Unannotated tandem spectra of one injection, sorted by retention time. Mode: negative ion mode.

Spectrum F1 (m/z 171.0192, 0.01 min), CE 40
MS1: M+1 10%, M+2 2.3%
171.019:100 104.994:3 92.994:3 142.991:2 127.029:2 61.987:2 125.891:2 127.075:2 78.925:1

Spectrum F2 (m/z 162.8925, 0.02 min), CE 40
162.893:100 145.890:5 116.919:3 92.994:3 118.991:2 142.992:2 119.049:1 135.044:1 91.017:1 118.923:1 101.923:1

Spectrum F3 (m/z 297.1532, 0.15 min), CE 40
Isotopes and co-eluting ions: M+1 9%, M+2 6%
297.153:100 183.011:49 197.028:5 184.019:4 228.988:3 79.955:2 216.008:2 229.009:2 186.114:2 181.113:2 275.066:1

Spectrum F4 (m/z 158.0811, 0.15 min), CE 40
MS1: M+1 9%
115.919:100 116.070:22 58.028:19 158.081:9 140.071:6 114.091:5 141.889:5 98.060:4 116.927:4 99.924:4

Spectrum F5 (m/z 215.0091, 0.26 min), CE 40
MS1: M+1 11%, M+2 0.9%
215.010:100 144.008:13 182.859:4 171.019:2 172.003:1 197.856:1

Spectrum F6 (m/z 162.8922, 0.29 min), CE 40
162.893:100 145.890:6 92.994:4 116.920:4 142.992:2 118.992:1 118.922:1 70.096:1 101.923:1 119.013:1 119.049:1 160.998:1 135.044:1 85.895:1

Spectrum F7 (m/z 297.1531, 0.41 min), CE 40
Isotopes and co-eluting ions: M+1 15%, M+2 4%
297.153:100 183.011:51 197.027:6 228.991:4 184.020:3 276.990:3 140.995:3 119.048:2 216.011:2 256.984:2 110.968:2 114.893:2

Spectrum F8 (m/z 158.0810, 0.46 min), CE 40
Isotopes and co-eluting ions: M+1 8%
115.919:100 116.070:27 58.028:21 158.081:13 141.889:8 114.091:8 140.070:5 116.927:5 99.924:4 98.060:3

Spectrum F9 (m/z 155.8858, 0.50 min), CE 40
155.886:100 139.891:11 58.028:2 84.044:2

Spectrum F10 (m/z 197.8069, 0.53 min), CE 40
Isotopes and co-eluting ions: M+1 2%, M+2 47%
162.838:100 197.807:51 160.841:38

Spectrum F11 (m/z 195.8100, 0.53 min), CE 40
160.841:100 195.810:36

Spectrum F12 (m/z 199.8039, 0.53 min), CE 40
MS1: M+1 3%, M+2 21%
162.838:100 164.835:92 199.804:68

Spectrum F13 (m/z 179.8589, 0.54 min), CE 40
112.050:100 135.055:53 178.202:38 66.997:32 133.147:29

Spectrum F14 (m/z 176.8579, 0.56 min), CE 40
159.884:100 160.892:49 92.994:32 130.995:22 58.993:17 176.858:16 126.929:14 121.028:13 113.001:13 69.886:12 144.891:8 144.940:7 158.919:7 108.988:7

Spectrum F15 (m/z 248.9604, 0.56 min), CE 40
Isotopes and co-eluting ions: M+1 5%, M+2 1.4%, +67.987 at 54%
112.984:100

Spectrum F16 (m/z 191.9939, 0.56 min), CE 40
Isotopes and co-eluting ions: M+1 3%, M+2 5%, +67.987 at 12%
124.006:100 79.956:15

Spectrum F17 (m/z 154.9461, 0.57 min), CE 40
154.946:100 122.894:4 111.044:3 83.049:2 92.080:2 81.082:2

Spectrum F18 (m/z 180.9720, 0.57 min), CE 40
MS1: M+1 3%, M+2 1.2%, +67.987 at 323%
112.984:100 163.887:16 135.008:10 164.894:9 125.023:6 79.017:5 136.983:5 120.976:4 153.019:4 68.994:3

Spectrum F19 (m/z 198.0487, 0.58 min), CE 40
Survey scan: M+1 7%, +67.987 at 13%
88.039:100 130.061:14 156.894:10 99.924:5 183.005:3

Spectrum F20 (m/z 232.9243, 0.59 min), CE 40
187.003:100 131.012:72 159.008:59 214.914:56 232.925:26 160.892:22 142.924:11 126.929:9 58.993:8 102.004:8 69.938:7 158.892:7 115.019:7 103.000:6

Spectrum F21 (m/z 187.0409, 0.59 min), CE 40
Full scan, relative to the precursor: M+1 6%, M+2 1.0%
115.020:100 187.041:98 158.892:69 142.897:66 159.893:23 143.898:22 125.096:7 71.012:5 158.919:5 126.929:4 142.924:3 99.925:3

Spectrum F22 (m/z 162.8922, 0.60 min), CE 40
162.893:100 145.890:7 58.993:6 131.012:3 92.994:1 116.920:1 118.925:1

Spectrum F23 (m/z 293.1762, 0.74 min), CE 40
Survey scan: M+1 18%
221.155:100 236.106:77 220.147:54 205.123:9 71.012:8 192.115:8 293.176:7 177.091:6

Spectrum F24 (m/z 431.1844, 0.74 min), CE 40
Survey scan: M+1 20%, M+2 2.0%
355.169:100 385.180:58 431.184:40 205.159:29 78.957:27 149.000:20 102.928:14 101.094:14

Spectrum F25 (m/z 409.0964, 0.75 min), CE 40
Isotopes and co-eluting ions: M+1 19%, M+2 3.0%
115.919:100 231.176:97 99.924:94 377.107:46 409.098:42 359.097:39 116.927:34 257.155:14 315.106:12 229.160:8 156.959:8 347.096:6 391.087:5 374.086:5

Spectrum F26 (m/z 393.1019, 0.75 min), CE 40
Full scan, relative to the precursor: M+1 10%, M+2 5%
99.924:100 393.103:42 116.927:26 171.946:22 115.919:11 320.073:4

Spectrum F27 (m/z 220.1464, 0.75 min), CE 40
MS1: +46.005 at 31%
220.147:100 205.123:32 148.052:11 159.893:9 143.898:7 158.885:3 160.892:3 144.896:2 187.889:2 177.127:1 215.846:1 127.888:1 173.881:1 61.987:1

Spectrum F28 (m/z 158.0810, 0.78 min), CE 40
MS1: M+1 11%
115.919:100 130.982:24 102.987:22 116.070:20 58.028:16 158.081:8 141.889:6 114.091:5 140.071:4 99.925:4

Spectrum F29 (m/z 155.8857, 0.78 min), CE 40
155.886:100 139.891:11 84.044:3 58.028:2 62.065:1

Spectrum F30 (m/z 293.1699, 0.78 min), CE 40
221.155:100 236.106:76 220.147:55 71.012:7 205.123:7 192.115:7 177.091:4

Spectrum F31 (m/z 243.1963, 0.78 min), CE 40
199.851:100 99.924:86 159.893:26 158.892:26 59.012:13 61.987:7 200.850:6 116.927:5 202.874:5 243.198:4 184.863:4 199.087:3

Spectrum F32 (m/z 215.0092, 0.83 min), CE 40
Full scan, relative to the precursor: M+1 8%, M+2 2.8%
215.010:100 182.859:22 144.008:15 171.019:3 197.856:2 172.003:1 194.986:1 166.992:1 116.927:1 115.920:1 179.882:1

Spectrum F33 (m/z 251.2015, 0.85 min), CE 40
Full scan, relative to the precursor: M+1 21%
251.202:100 164.895:13 116.995:13 211.000:10 210.982:9 182.987:6 191.082:6 58.001:5 190.992:5 202.994:5 140.995:5

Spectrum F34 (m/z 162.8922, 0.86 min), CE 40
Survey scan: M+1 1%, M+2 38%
162.892:100 145.890:7 92.994:4 118.923:4 116.919:3 142.992:2 142.924:2 116.927:1 118.991:1 91.017:1

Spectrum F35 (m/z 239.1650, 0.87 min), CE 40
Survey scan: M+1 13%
59.012:100 156.894:22 195.139:22 164.894:19 239.165:18 161.885:13 99.924:11 160.885:9 154.062:7 198.999:7 163.887:6 190.993:5 120.841:5 166.915:5

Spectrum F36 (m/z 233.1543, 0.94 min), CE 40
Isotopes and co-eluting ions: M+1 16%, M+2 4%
233.155:100 158.892:6 116.994:5 212.997:4 164.996:3 192.991:3 157.884:2 200.940:2 177.798:2

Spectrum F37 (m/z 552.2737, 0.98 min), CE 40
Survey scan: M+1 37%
327.233:100 78.958:61 283.243:53 140.011:23 242.044:18 59.012:9 229.196:7 196.037:6 224.069:6 327.271:6 242.080:4 105.954:3 96.968:3

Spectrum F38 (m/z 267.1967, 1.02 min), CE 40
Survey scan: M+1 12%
59.012:100 267.196:27 178.992:10 226.994:9 206.988:9 247.001:8 196.848:5 98.954:5 235.857:4 68.054:4

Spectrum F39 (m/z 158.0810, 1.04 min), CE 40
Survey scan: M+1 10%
115.919:100 116.070:21 58.028:18 158.081:10 130.982:7 102.987:6 114.091:6 141.889:5 140.071:5 116.927:4 98.060:4 99.924:3 142.890:3

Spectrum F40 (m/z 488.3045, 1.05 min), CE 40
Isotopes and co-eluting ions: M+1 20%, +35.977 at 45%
255.233:100 488.304:40 152.995:17 78.957:15 158.026:11 339.202:6 234.001:4 99.136:4 91.063:4 466.916:3

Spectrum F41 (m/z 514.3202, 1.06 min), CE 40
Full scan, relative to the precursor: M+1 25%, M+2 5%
281.248:100 514.319:18 78.958:6 158.026:5 149.992:4 170.824:4

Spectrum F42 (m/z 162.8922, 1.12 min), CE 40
162.893:100 145.890:7 92.994:5 116.920:4 118.923:3 142.992:3 142.924:2 118.991:2 116.927:1 135.044:1 119.013:1 94.993:1 91.017:1 119.049:1

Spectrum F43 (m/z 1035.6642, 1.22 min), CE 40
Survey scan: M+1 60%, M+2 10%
480.309:100 255.233:78 78.958:13 224.069:7 540.332:6

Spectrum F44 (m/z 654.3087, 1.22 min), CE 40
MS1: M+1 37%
115.919:100 158.975:30 130.982:7 102.987:3

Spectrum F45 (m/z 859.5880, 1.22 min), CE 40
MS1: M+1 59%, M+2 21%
115.919:100 158.975:22 116.927:4

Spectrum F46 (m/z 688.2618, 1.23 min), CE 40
90.932:100 146.922:35 192.928:17 89.924:15 78.958:12 349.233:9 85.951:7 239.100:7 118.149:7 555.263:7 540.429:7 148.938:6 58.029:6 170.173:6

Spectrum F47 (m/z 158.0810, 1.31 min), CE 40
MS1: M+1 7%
115.919:100 116.070:22 58.028:17 158.081:9 140.070:6 114.091:6 141.889:6 98.060:4 99.924:4 100.932:3

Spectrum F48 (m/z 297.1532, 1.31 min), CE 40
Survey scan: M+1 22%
297.153:100 183.011:48 256.985:4 197.026:3 184.019:3 79.955:2 276.989:2 228.988:2 216.009:2 68.994:2 89.041:1

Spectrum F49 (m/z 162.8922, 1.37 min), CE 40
162.893:100 145.890:6 92.994:6 116.919:3 142.991:3 118.923:2 118.991:2 142.924:1 116.927:1 91.018:1 68.994:1 119.049:1 135.044:1 94.992:1

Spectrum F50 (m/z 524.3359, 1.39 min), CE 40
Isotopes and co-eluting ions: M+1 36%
464.315:100 78.958:74 224.070:26 152.995:19 239.238:15 168.042:13 226.120:6 58.988:5

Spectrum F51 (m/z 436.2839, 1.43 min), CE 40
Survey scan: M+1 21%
78.958:100 436.284:77 239.238:28 140.011:24 196.037:23 122.000:4

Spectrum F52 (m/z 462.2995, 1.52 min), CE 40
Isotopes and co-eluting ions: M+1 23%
78.958:100 462.300:78 140.011:26 196.038:23 265.255:11 401.248:4 152.995:3

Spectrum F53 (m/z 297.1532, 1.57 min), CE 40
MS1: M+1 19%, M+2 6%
297.153:100 183.011:50 184.019:4 228.990:4 256.985:3 197.026:3 202.906:2 79.955:2 156.893:2 141.063:2 259.086:2

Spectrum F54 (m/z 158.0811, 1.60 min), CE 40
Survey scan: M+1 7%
115.919:100 116.070:26 58.028:22 158.081:11 141.889:8 114.091:8 140.071:6 98.060:4 99.924:4 116.927:3 100.932:3

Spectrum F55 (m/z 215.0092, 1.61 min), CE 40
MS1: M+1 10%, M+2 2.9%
215.010:100 182.859:20 144.008:13 197.856:3 171.019:2 194.987:2 128.995:2 172.003:2 195.007:1 116.994:1 114.932:1 116.928:1 166.992:1 209.186:1

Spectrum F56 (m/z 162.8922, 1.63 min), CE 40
162.893:100 145.890:7 92.994:5 116.920:4 118.923:2 142.992:2 142.924:2 118.991:1 116.927:1 91.018:1 119.012:1

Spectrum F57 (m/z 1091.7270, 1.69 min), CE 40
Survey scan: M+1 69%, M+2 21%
508.341:100 283.264:80 78.957:12 224.069:9 568.363:6 168.042:3

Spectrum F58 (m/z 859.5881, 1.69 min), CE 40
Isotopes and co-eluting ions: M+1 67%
115.919:100 158.975:27 116.927:3

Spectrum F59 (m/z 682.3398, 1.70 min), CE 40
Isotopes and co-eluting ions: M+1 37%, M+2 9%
115.919:100 158.974:41

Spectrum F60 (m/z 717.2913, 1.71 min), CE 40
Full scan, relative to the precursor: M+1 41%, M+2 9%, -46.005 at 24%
149.936:100 91.930:99 90.932:93 611.264:42 90.922:36 78.957:36 193.926:32 93.946:32 567.282:25 569.980:21 192.929:21 401.190:20 431.816:20 197.092:19

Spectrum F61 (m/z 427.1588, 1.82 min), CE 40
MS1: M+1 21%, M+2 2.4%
115.919:100 99.924:98 116.927:51 427.160:19 75.011:4 239.005:4 244.883:4

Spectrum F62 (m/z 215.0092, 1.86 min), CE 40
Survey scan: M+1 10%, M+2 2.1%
215.010:100 182.859:24 144.008:15 197.856:3 171.019:3 166.991:3 194.987:2 172.002:2 116.994:2 116.927:1 114.933:1 171.103:1 75.883:1

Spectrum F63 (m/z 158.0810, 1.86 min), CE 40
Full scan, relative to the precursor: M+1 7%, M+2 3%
115.919:100 116.070:25 58.028:20 158.081:11 114.091:7 141.889:6 116.927:5 140.071:4 99.924:3

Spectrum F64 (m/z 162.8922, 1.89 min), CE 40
162.893:100 92.994:9 145.890:6 116.919:4 142.991:4 118.991:2 119.049:1 116.927:1 68.994:1 91.018:1

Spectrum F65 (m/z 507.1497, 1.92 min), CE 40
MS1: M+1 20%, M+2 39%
218.919:100 236.931:84 162.892:66 475.159:46 146.897:36 160.913:35 161.884:23 188.908:23 255.234:19 177.880:18 178.888:14 176.909:11 217.921:8 235.933:7

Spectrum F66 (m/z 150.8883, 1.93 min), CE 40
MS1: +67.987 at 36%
118.898:100 150.888:16 115.919:4

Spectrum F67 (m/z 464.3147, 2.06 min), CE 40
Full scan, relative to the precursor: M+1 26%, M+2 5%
78.958:100 464.315:92 140.011:23 196.038:21 267.269:19 122.000:4 152.995:3

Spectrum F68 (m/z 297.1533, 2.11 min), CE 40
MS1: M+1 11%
297.153:100 183.011:49 197.027:5 68.928:4 184.019:4 228.990:3 68.924:3 256.983:2 236.997:2 216.009:2 230.026:2 115.919:2 216.991:2 119.048:2

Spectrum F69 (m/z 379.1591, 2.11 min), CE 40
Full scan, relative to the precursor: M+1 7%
116.927:100 99.924:73 379.159:55 115.919:44 347.293:4 143.132:3

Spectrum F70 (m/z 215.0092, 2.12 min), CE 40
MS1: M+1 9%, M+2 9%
215.010:100 182.859:26 144.008:14 197.856:6 128.995:3 166.992:3 171.019:3 194.988:2 116.927:2 195.006:2 116.994:2 126.998:1 120.921:1 172.003:1

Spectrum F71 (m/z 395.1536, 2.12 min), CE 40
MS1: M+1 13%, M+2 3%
115.919:100 395.155:96 99.924:36 116.927:7 277.218:7 377.144:5 224.281:5 260.306:4 62.939:4 78.937:4

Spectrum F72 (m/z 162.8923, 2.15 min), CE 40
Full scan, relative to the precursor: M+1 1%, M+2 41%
162.893:100 92.994:7 145.889:6 116.919:4 142.992:3 118.992:2 118.923:2 142.923:1 116.927:1 135.044:1 91.017:1 68.994:1 119.977:1 101.923:1

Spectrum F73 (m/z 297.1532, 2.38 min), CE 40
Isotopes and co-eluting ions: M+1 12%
297.153:100 183.011:44 197.028:6 184.019:4 199.851:3 276.990:2 256.986:2 216.010:2 216.992:2 79.956:2 271.998:2 140.995:1 228.989:1 188.129:1

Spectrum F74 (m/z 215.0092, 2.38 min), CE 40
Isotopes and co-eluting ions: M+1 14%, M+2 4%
215.010:100 182.860:28 144.008:14 197.856:4 116.927:4 166.992:3 171.019:3 194.987:3 116.994:2 172.003:2 114.933:2 173.072:1 153.127:1 203.823:1

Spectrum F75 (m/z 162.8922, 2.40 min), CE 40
162.893:100 145.890:7 92.994:5 116.920:4 142.992:3 118.923:1 118.991:1 91.017:1 119.050:1 101.922:1 100.929:1

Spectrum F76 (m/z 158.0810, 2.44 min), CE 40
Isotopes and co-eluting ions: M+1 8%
115.919:100 116.070:27 58.028:21 158.081:12 114.091:8 141.889:6 140.071:6 98.060:4 116.927:4 100.932:3 99.924:3

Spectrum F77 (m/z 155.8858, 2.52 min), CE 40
155.886:100 139.891:11 84.044:3 58.028:3 102.044:1 62.931:1 84.895:1

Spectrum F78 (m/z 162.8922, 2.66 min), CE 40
162.893:100 92.994:8 145.890:7 116.920:5 142.991:4 118.992:2 91.018:1 116.927:1 118.923:1 119.049:1 68.994:1 142.924:1 135.044:1

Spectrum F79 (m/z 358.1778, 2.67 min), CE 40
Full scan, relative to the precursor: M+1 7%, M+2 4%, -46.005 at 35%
116.927:100 358.178:89 99.924:59 115.920:36

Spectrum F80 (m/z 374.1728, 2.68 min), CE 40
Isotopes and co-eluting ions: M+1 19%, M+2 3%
115.919:100 374.173:95 99.924:27 100.932:3

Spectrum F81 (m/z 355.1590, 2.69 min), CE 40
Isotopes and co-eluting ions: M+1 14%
116.927:100 355.159:78 99.924:64 115.919:34 231.006:4 343.159:3 210.998:3

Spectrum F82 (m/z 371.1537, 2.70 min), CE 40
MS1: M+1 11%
115.919:100 371.154:94 99.924:25 116.927:6 100.932:5 237.889:3

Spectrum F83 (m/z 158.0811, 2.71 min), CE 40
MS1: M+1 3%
115.919:100 116.070:22 58.028:18 158.081:9 114.091:7 140.071:5 116.927:5 141.889:4 99.924:4 98.060:3 100.932:3

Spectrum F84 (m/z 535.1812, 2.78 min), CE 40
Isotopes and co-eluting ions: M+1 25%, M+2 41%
218.919:100 236.930:79 162.892:58 503.192:45 146.897:33 160.913:28 188.908:21 161.883:15 178.887:13 145.889:10 283.264:9 177.879:8 235.931:7 176.909:7

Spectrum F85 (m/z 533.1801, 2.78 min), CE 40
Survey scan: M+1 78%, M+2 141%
216.919:100 234.930:82 160.892:63 501.192:50 158.912:34 144.897:34 186.907:21 215.920:18 233.931:18 176.887:15 159.882:15 159.893:10 175.878:9 143.888:9

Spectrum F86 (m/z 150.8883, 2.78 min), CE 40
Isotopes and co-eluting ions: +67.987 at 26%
118.898:100 150.889:13 115.919:4

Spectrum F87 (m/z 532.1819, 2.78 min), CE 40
215.920:100 233.931:80 159.893:62 500.191:47 143.898:34 157.914:33 185.909:24 175.888:14 158.885:13 214.919:12 283.265:10 174.879:8 232.930:8 173.909:8

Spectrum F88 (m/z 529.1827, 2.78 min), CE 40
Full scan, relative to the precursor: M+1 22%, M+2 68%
212.921:100 230.932:89 156.894:61 497.193:40 140.899:36 154.915:32 182.910:20 155.886:19 172.889:17 283.263:12 139.891:10 171.881:9 170.909:8

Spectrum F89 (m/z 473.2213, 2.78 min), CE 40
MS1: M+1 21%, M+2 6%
99.924:100 116.927:79 115.919:24 441.232:7 117.935:7

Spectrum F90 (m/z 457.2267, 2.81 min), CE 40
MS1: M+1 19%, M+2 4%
115.919:100 116.927:7 99.924:6 172.954:5 457.226:3

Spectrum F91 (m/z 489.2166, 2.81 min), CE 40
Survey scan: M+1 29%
115.919:100 99.924:10 116.927:7 69.992:4 142.943:4 183.940:3 319.713:3 102.909:3 171.138:3 87.989:3

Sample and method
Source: Mus musculus
Acquired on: Thermo Q Exactive Plus Orbitrap
Genotype: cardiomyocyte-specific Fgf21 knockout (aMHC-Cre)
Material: heart
Method: negative ion mode, reversed phase C18
Treatment: transverse aortic constriction
Time: 8 weeks post-surgery
Sample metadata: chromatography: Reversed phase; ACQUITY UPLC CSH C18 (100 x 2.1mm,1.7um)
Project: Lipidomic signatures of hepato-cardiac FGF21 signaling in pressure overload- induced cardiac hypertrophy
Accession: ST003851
